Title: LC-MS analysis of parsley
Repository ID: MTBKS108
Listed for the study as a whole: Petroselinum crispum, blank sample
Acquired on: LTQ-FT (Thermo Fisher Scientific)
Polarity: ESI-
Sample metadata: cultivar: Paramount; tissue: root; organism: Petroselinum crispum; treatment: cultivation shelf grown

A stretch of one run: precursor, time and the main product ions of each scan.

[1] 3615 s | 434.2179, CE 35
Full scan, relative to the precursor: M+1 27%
mass/charge = 270.1839 296.2719 316.1835 339.2388 340.2942 363.2357 397.2596 415.3064 416.3507
Int. = 12 10 100 24 6 4 7 32 9

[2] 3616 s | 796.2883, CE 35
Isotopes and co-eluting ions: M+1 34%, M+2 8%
mass/charge = 288.0383 323.1682 375.1772 452.2311 486.1887 504.2827 667.3243 744.4243 762.3215 778.3315
Int. = 10 11 32 14 43 88 23 56 47 100

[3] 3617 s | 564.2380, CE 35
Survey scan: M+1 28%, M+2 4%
mass/charge = 178.9594 210.1315 254.1415 269.1210 270.0184 272.1695 291.3113 306.0638 520.2664 546.3425
Int. = 9 11 52 16 17 100 29 22 11 31

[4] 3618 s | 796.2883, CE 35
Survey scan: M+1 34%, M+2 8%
mass/charge = 375.1723 486.1843 504.2209 667.3633 744.3277 745.3738 762.2725 763.4174 778.3073 779.2860
Int. = 38 43 90 21 40 22 50 22 100 46

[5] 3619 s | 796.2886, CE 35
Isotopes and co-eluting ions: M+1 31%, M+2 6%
mass/charge = 323.0742 375.1606 452.2602 470.3405 486.2258 504.3008 667.3891 744.3510 762.4101 778.2907
Int. = 9 28 13 10 34 74 26 46 41 100

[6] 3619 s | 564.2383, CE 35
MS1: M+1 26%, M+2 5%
mass/charge = 179.0030 210.1608 254.1420 269.1262 270.1841 272.1787 291.2049 306.0917 520.3464 546.2903
Int. = 12 11 63 17 14 100 28 26 13 27

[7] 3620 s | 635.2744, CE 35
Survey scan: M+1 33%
mass/charge = 325.1765 343.2582 359.2177 377.2064 617.3937
Int. = 5 10 8 100 5

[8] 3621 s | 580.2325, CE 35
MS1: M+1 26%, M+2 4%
mass/charge = 179.0032 254.0812 272.0847 288.1167 306.0395 307.2702 561.9791
Int. = 5 14 16 10 100 6 4

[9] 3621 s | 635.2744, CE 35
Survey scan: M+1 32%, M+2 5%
mass/charge = 325.2507 343.2358 359.2175 377.1841
Int. = 6 7 9 100

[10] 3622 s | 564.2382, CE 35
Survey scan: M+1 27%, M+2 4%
mass/charge = 210.0856 254.1219 269.1269 270.1472 272.1743 291.1297 306.1182 435.2142 520.2595 546.3203
Int. = 11 65 20 18 100 25 21 13 14 31

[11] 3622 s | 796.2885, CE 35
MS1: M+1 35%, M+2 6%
mass/charge = 375.2850 452.1765 486.2003 504.2161 667.3160 700.3391 744.3217 752.4380 762.3846 778.2695
Int. = 27 9 41 67 20 9 40 14 36 100

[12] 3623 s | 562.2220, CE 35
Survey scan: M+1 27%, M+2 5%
mass/charge = 210.0758 254.0722 269.1152 272.1462 289.1844 433.3743 440.3859 484.3623 518.2807 544.2466
Int. = 13 60 11 100 12 14 12 47 28 45

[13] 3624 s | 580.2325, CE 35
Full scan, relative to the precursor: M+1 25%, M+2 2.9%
mass/charge = 179.1296 254.1208 272.1505 288.0786 306.0754 307.2505 562.3097
Int. = 5 17 17 9 100 4 8

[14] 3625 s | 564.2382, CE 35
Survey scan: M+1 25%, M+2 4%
mass/charge = 210.0761 254.1115 269.0778 270.0472 272.1507 291.2095 306.1669 486.3648 520.2908 546.2368
Int. = 11 60 30 38 100 32 25 14 11 44

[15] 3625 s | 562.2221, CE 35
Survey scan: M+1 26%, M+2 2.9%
mass/charge = 210.1047 254.1454 269.1610 272.1954 289.1916 433.2554 440.2829 484.3433 518.2726 544.1922
Int. = 18 67 12 100 15 13 10 55 43 53

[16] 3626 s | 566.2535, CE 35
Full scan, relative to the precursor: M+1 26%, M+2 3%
mass/charge = 254.0388 272.0933 288.1757 306.1195
Int. = 14 12 6 100

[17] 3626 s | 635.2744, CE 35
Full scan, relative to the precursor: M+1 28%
mass/charge = 325.1804 343.2656 359.1777 377.1486
Int. = 5 10 8 100

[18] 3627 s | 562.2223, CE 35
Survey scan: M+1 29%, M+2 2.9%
mass/charge = 179.0031 254.1444 269.1360 272.1812 289.2555 433.3053 440.5034 484.2966 518.3593 544.2297
Int. = 15 54 16 100 9 13 12 74 38 62

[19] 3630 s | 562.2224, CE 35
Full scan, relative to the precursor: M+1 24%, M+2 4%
mass/charge = 179.0132 210.0215 254.0677 272.0685 289.3104 433.1508 466.3705 484.2718 518.4296 544.2861
Int. = 14 11 55 100 12 10 15 100 47 39

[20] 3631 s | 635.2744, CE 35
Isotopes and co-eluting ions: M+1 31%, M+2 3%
mass/charge = 325.1881 343.1627 359.2197 377.1617
Int. = 5 11 6 100

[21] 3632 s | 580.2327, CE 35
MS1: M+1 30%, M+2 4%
mass/charge = 254.0773 272.1056 288.2202 304.2011 306.1601 307.2446 484.2795 518.3524 536.2936 562.2020
Int. = 19 24 6 6 100 9 10 5 21 7

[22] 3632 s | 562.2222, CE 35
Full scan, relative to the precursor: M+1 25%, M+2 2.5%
mass/charge = 210.1029 254.0468 269.0931 272.1404 289.2858 409.4117 466.3049 484.2177 518.2454 544.2707
Int. = 18 55 76 77 10 16 17 100 80 47

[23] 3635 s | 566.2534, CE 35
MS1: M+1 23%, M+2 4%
mass/charge = 254.0662 272.1675 288.0579 306.0682
Int. = 16 14 5 100

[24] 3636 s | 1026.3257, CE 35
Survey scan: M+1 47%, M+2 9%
mass/charge = 734.3043 750.2191 768.2448 982.4434 1008.2893
Int. = 7 12 100 10 8

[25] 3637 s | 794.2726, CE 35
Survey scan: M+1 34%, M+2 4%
mass/charge = 323.1991 452.1066 470.2174 486.2937 504.2396 665.3578 716.0659 750.4302 760.4130 776.3103
Int. = 28 31 32 40 83 27 16 36 15 100

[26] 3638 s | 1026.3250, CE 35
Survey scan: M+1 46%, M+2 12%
mass/charge = 716.2268 734.2168 750.2132 768.2120 982.3865 1008.2788
Int. = 4 6 14 100 7 7

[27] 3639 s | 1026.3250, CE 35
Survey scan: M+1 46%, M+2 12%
mass/charge = 716.2083 734.2708 735.3684 750.2109 751.2926 768.2448 769.2298 982.3827 983.3148 1009.2921
Int. = 6 7 7 15 17 100 95 5 13 11

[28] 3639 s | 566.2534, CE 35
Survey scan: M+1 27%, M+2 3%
mass/charge = 193.0872 254.1552 255.2108 272.1324 273.2013 306.0971 307.1114 329.2142 535.2571 548.7029
Int. = 5 17 10 12 7 100 70 19 8 5

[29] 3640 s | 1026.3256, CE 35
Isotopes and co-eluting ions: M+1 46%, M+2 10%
mass/charge = 734.2200 750.1873 768.2388 982.3419 1008.3662
Int. = 7 14 100 9 6

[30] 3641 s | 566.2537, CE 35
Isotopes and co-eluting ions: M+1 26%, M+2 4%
mass/charge = 253.9990 272.1585 288.2180 306.1676 548.3771
Int. = 18 19 5 100 5
